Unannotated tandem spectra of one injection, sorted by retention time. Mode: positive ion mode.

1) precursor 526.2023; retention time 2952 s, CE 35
354.1563 : 875 / 395.3467 : 443 / 458.1396 : 215 / 479.9833 : 927 / 480.6824 : 999 / 481.7814 : 345 / 488.0405 : 234 / 489.9649 : 197 / 491.0220 : 429 / 508.2258 : 635

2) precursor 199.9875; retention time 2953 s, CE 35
80.9642 : 24 / 84.0167 : 35 / 96.9946 : 29 / 98.0467 : 20 / 111.0999 : 29 / 158.9041 : 999 / 181.2284 : 26 / 182.1345 : 43 / 183.0728 : 25

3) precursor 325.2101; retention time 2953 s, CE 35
213.0800 : 31 / 267.2864 : 35 / 268.1649 : 449 / 269.1296 : 999 / 278.8964 : 31 / 307.0576 : 77

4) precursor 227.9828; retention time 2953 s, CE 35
150.9854 : 36 / 169.1583 : 26 / 186.9046 : 999 / 193.1217 : 69 / 209.0411 : 116 / 210.2130 : 172 / 211.1140 : 37

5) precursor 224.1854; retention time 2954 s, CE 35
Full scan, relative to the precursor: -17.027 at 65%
164.9174 : 27 / 178.0591 : 26 / 182.9221 : 849 / 207.0400 : 999 / 208.0845 : 125

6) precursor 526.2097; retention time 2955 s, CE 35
245.1806 : 179 / 311.2583 : 192 / 339.3235 : 251 / 385.8376 : 345 / 424.4404 : 130 / 449.2954 : 143 / 452.1853 : 244 / 497.5234 : 143 / 500.2476 : 186 / 508.2552 : 999

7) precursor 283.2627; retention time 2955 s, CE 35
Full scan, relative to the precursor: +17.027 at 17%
95.0315 : 217 / 109.0692 : 150 / 121.0384 : 105 / 134.9919 : 99 / 149.1710 : 164 / 163.2090 : 124 / 177.1768 : 91 / 213.0763 : 75 / 247.2073 : 488 / 265.1451 : 999

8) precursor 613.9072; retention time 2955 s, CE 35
221.1311 : 895 / 224.1783 : 332 / 339.1860 : 271 / 369.9382 : 799 / 433.2943 : 550 / 452.1680 : 591 / 567.2812 : 999 / 573.1572 : 637 / 595.1159 : 511 / 596.3264 : 352

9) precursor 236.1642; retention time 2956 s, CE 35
151.0284 : 83 / 165.9874 : 999 / 221.1331 : 40

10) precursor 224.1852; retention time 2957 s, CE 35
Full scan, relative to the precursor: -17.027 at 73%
177.8434 : 33 / 182.9848 : 843 / 200.8177 : 55 / 206.2595 : 75 / 207.1068 : 999 / 208.1217 : 169

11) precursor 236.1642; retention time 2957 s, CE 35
151.1246 : 92 / 165.9926 : 999 / 180.1079 : 24 / 221.1211 : 25

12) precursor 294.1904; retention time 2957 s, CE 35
114.8879 : 33 / 123.1016 : 28 / 207.0236 : 36 / 230.0907 : 48 / 236.2598 : 68 / 249.0757 : 999 / 253.0338 : 76 / 259.0385 : 76 / 276.1463 : 287 / 277.0258 : 347

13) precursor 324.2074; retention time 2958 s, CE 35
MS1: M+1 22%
212.1693 : 34 / 268.1563 : 999

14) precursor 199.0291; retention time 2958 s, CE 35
68.9380 : 514 / 80.8970 : 462 / 82.8677 : 999 / 94.9983 : 521 / 96.9480 : 986 / 107.0298 : 534 / 110.9247 : 658 / 121.0071 : 564 / 157.9803 : 774 / 181.0457 : 511

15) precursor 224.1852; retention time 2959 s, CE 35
165.0183 : 20 / 178.0412 : 37 / 182.9611 : 999 / 200.7985 : 59 / 207.0582 : 922 / 208.0159 : 139

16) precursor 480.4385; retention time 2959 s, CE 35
156.9215 : 194 / 168.9297 : 179 / 410.9424 : 192 / 421.3354 : 176 / 423.1819 : 245 / 434.2764 : 274 / 439.2963 : 288 / 445.1108 : 251 / 462.1607 : 999 / 463.1889 : 764

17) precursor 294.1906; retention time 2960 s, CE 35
101.0408 : 99 / 123.0257 : 77 / 172.9084 : 24 / 234.2508 : 29 / 236.1017 : 36 / 249.0889 : 999 / 253.0008 : 42 / 259.1593 : 89 / 276.1396 : 460 / 277.0716 : 435

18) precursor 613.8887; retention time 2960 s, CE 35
190.8271 : 281 / 383.2641 : 370 / 421.2285 : 983 / 482.2070 : 534 / 502.1907 : 259 / 512.5814 : 604 / 526.6693 : 304 / 568.4067 : 999 / 572.9511 : 506 / 578.3657 : 552

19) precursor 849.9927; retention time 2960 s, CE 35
831.8530 : 999

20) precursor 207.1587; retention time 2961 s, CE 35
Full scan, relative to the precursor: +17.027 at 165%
88.9224 : 263 / 106.9463 : 22 / 133.0182 : 571 / 145.0559 : 347 / 147.0891 : 23 / 151.0125 : 999 / 161.0590 : 24 / 185.9534 : 28 / 189.0923 : 103 / 190.9488 : 34

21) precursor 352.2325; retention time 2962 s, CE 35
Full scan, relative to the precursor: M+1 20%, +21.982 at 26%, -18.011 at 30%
100.9928 : 73 / 112.8556 : 187 / 122.9780 : 509 / 130.9244 : 171 / 170.8306 : 82 / 278.2476 : 76 / 306.3779 : 206 / 334.2599 : 999 / 335.3441 : 77 / 337.1544 : 84

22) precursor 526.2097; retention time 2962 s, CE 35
313.0933 : 97 / 375.3817 : 97 / 451.4279 : 145 / 463.4515 : 185 / 467.2441 : 257 / 484.2117 : 207 / 484.8312 : 73 / 489.6600 : 105 / 507.8849 : 999 / 508.6516 : 604

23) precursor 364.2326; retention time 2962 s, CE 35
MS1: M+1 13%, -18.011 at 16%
115.0342 : 258 / 123.0101 : 656 / 169.0261 : 668 / 224.8645 : 142 / 232.7677 : 323 / 243.1158 : 268 / 251.0149 : 495 / 318.9818 : 338 / 346.1655 : 999 / 347.0633 : 331

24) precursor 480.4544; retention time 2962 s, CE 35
158.0684 : 510 / 196.9918 : 869 / 207.0851 : 999 / 232.9675 : 382 / 263.0636 : 358 / 406.1235 : 455 / 420.1952 : 524 / 434.2505 : 579 / 438.7910 : 975 / 461.9738 : 663

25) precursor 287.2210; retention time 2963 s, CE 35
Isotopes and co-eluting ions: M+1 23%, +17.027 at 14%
124.9612 : 157 / 175.0580 : 462 / 177.0806 : 121 / 222.9794 : 177 / 224.9412 : 162 / 226.9915 : 79 / 241.0518 : 230 / 245.8433 : 502 / 251.2188 : 171 / 269.1320 : 999

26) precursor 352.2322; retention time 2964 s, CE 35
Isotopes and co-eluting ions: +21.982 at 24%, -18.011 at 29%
111.0256 : 134 / 113.0180 : 204 / 123.0515 : 275 / 131.0514 : 135 / 137.1828 : 113 / 288.7904 : 896 / 307.1981 : 105 / 311.0819 : 117 / 334.2541 : 999 / 335.2032 : 116

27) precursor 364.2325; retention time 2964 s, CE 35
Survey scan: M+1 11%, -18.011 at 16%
122.9972 : 371 / 169.0098 : 412 / 240.7824 : 179 / 251.2512 : 209 / 300.9822 : 363 / 319.0599 : 207 / 329.0510 : 307 / 346.2873 : 999 / 347.1856 : 226 / 352.4275 : 249

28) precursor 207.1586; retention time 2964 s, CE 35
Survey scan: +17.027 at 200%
88.9713 : 200 / 132.9489 : 494 / 145.0476 : 248 / 151.0193 : 999 / 179.0874 : 20 / 189.0647 : 97

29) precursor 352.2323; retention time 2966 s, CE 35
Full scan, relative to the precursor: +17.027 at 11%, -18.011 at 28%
123.0950 : 185 / 131.1265 : 115 / 255.0568 : 120 / 270.7720 : 152 / 288.2209 : 179 / 288.9123 : 472 / 306.7495 : 155 / 316.1529 : 136 / 334.1731 : 999 / 335.2264 : 261

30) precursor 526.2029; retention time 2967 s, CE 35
310.0376 : 420 / 333.3530 : 748 / 367.1072 : 450 / 423.0332 : 398 / 427.1423 : 806 / 478.2112 : 397 / 479.7663 : 999 / 497.6635 : 525 / 503.9235 : 404 / 507.8389 : 905

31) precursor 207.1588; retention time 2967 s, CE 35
88.9190 : 228 / 119.1060 : 27 / 123.0236 : 33 / 133.0322 : 535 / 145.0972 : 369 / 150.9516 : 999 / 160.8878 : 29 / 163.1697 : 27 / 165.9306 : 34 / 189.0177 : 104

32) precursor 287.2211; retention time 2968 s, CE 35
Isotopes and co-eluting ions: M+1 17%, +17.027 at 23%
148.9974 : 109 / 174.8928 : 290 / 182.9346 : 79 / 199.0618 : 54 / 213.0114 : 72 / 223.0971 : 57 / 225.0557 : 188 / 246.0468 : 239 / 269.0969 : 999 / 277.8350 : 148

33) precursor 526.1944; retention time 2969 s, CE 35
269.8607 : 176 / 280.1225 : 140 / 298.3128 : 268 / 336.1047 : 183 / 412.0512 : 212 / 452.8620 : 140 / 466.4339 : 412 / 471.2968 : 160 / 485.5062 : 340 / 508.5405 : 999

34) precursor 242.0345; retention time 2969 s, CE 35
81.0512 : 68 / 109.0044 : 50 / 135.0382 : 69 / 136.1220 : 70 / 200.8347 : 999 / 212.8190 : 72 / 213.9609 : 60 / 223.1376 : 294 / 224.1251 : 488 / 225.0332 : 71

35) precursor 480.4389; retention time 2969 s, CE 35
297.3514 : 919 / 359.0016 : 579 / 359.8639 : 909 / 371.0060 : 999 / 408.6740 : 707 / 421.3196 : 872 / 439.0497 : 996 / 458.7102 : 974 / 462.3893 : 749 / 463.0046 : 638

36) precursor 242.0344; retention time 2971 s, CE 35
95.0729 : 128 / 109.0429 : 119 / 135.1014 : 130 / 170.9479 : 88 / 196.0719 : 107 / 199.1090 : 153 / 200.8485 : 999 / 205.1797 : 123 / 223.2289 : 398 / 224.2135 : 347

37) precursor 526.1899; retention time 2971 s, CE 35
181.0818 : 170 / 297.2686 : 117 / 448.3931 : 87 / 468.4766 : 214 / 480.1569 : 147 / 481.2100 : 163 / 483.3135 : 213 / 485.2219 : 109 / 508.3578 : 999 / 509.0999 : 150

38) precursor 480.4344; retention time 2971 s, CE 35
188.9969 : 206 / 195.2326 : 247 / 305.1521 : 333 / 374.7214 : 211 / 381.1214 : 268 / 417.1552 : 194 / 423.1855 : 235 / 435.2979 : 391 / 444.0318 : 631 / 462.6877 : 999

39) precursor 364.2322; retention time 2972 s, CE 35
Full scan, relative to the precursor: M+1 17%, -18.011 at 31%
122.9653 : 696 / 139.1743 : 222 / 141.1472 : 251 / 169.0388 : 837 / 251.1858 : 522 / 301.1590 : 490 / 323.0071 : 243 / 329.1563 : 179 / 346.2310 : 999 / 347.0979 : 468

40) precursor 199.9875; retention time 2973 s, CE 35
83.0009 : 22 / 96.9796 : 26 / 110.9975 : 23 / 158.8432 : 999 / 182.0763 : 42

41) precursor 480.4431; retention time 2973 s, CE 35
169.0766 : 405 / 389.9594 : 421 / 393.3540 : 502 / 399.3061 : 390 / 433.9369 : 664 / 434.6841 : 391 / 444.7941 : 890 / 453.5025 : 395 / 462.0539 : 999 / 463.2701 : 812

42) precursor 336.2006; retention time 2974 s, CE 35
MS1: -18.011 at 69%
123.0530 : 694 / 169.0119 : 800 / 200.9919 : 153 / 251.0740 : 752 / 273.1014 : 371 / 289.9309 : 214 / 300.3685 : 200 / 301.0323 : 294 / 318.1972 : 999 / 318.8835 : 438

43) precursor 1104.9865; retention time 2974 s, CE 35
1062.5721 : 999

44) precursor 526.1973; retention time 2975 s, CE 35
296.8950 : 619 / 353.3219 : 599 / 428.2822 : 592 / 454.3144 : 448 / 472.8388 : 842 / 480.2812 : 434 / 490.5455 : 557 / 497.8601 : 310 / 508.8874 : 999 / 516.6782 : 821

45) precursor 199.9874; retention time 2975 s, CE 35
83.9186 : 21 / 158.9151 : 999 / 182.0526 : 28

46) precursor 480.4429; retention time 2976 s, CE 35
161.1827 : 449 / 335.2930 : 568 / 384.1851 : 478 / 398.8730 : 665 / 435.2184 : 494 / 439.2341 : 613 / 445.2658 : 879 / 462.2617 : 999 / 463.3686 : 599 / 465.1312 : 579

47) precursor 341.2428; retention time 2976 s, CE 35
154.1656 : 178 / 170.0620 : 31 / 171.1870 : 228 / 188.1057 : 31 / 300.1150 : 28 / 305.3333 : 129 / 323.2147 : 999 / 324.2557 : 77

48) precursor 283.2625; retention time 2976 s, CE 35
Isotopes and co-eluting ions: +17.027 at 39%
94.9392 : 216 / 109.0136 : 102 / 123.0842 : 118 / 135.0212 : 142 / 149.1436 : 141 / 163.1052 : 107 / 177.0835 : 90 / 241.1354 : 143 / 247.2255 : 395 / 265.2066 : 999

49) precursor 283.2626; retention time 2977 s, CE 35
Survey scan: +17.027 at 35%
94.9201 : 138 / 109.0903 : 132 / 121.1585 : 94 / 123.0770 : 110 / 135.1481 : 96 / 149.1464 : 123 / 225.1861 : 84 / 241.0779 : 80 / 247.1943 : 389 / 265.1322 : 999

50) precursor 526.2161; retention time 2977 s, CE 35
302.1129 : 664 / 304.1664 : 802 / 338.1194 : 402 / 361.3616 : 663 / 457.0123 : 999 / 480.1369 : 536 / 481.4906 : 778 / 483.1440 : 497 / 489.7455 : 326 / 508.2570 : 967

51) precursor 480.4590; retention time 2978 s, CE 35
138.9795 : 352 / 227.1134 : 273 / 301.3538 : 244 / 337.3689 : 352 / 350.4297 : 364 / 399.4241 : 271 / 433.9343 : 412 / 444.9969 : 941 / 462.0656 : 999 / 462.9565 : 327

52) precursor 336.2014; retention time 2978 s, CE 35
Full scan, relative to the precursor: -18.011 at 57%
114.9783 : 251 / 123.0704 : 659 / 169.0618 : 337 / 251.1653 : 496 / 262.2346 : 207 / 290.0640 : 135 / 290.9519 : 272 / 300.8447 : 398 / 318.2029 : 999 / 319.0697 : 480

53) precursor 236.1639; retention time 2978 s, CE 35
150.9953 : 93 / 166.0100 : 999 / 180.1763 : 33 / 221.0525 : 26

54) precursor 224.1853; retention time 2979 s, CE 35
178.0473 : 30 / 180.0269 : 23 / 182.9226 : 840 / 206.9896 : 999 / 208.0471 : 155

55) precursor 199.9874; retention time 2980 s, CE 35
84.0641 : 20 / 111.1218 : 25 / 111.9341 : 21 / 122.1035 : 24 / 158.8494 : 999 / 180.9989 : 27 / 182.1614 : 46 / 190.8467 : 20

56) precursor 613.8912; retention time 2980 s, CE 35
297.0243 : 999 / 358.2164 : 703 / 372.0574 : 445 / 386.1100 : 798 / 513.8569 : 885 / 582.5624 : 740 / 595.6895 : 638 / 596.8461 : 550 / 601.7004 : 572 / 605.0005 : 689

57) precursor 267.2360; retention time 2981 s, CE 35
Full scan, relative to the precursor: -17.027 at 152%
109.0433 : 159 / 122.9839 : 183 / 206.8950 : 151 / 209.0622 : 476 / 211.0662 : 154 / 221.1122 : 150 / 231.1838 : 189 / 249.1244 : 999 / 250.0838 : 398 / 251.0915 : 138

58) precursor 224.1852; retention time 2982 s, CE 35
178.0341 : 31 / 182.9313 : 673 / 207.0201 : 999 / 208.0694 : 125

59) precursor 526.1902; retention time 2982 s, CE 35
335.1584 : 422 / 374.0664 : 490 / 411.2852 : 379 / 445.4641 : 383 / 476.6590 : 693 / 479.8964 : 436 / 489.9426 : 450 / 502.8456 : 640 / 508.1528 : 999 / 512.2333 : 495

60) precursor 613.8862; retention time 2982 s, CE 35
356.1083 : 321 / 358.0389 : 611 / 407.7769 : 335 / 430.0988 : 215 / 467.9793 : 502 / 472.8855 : 321 / 572.9996 : 302 / 577.8027 : 374 / 595.2253 : 999 / 596.6078 : 374

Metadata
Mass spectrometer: LTQ-FT (Thermo Fisher Scientific)
Sample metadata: blank or medium control
Dataset: LC-MS analysis of parsley
Accession: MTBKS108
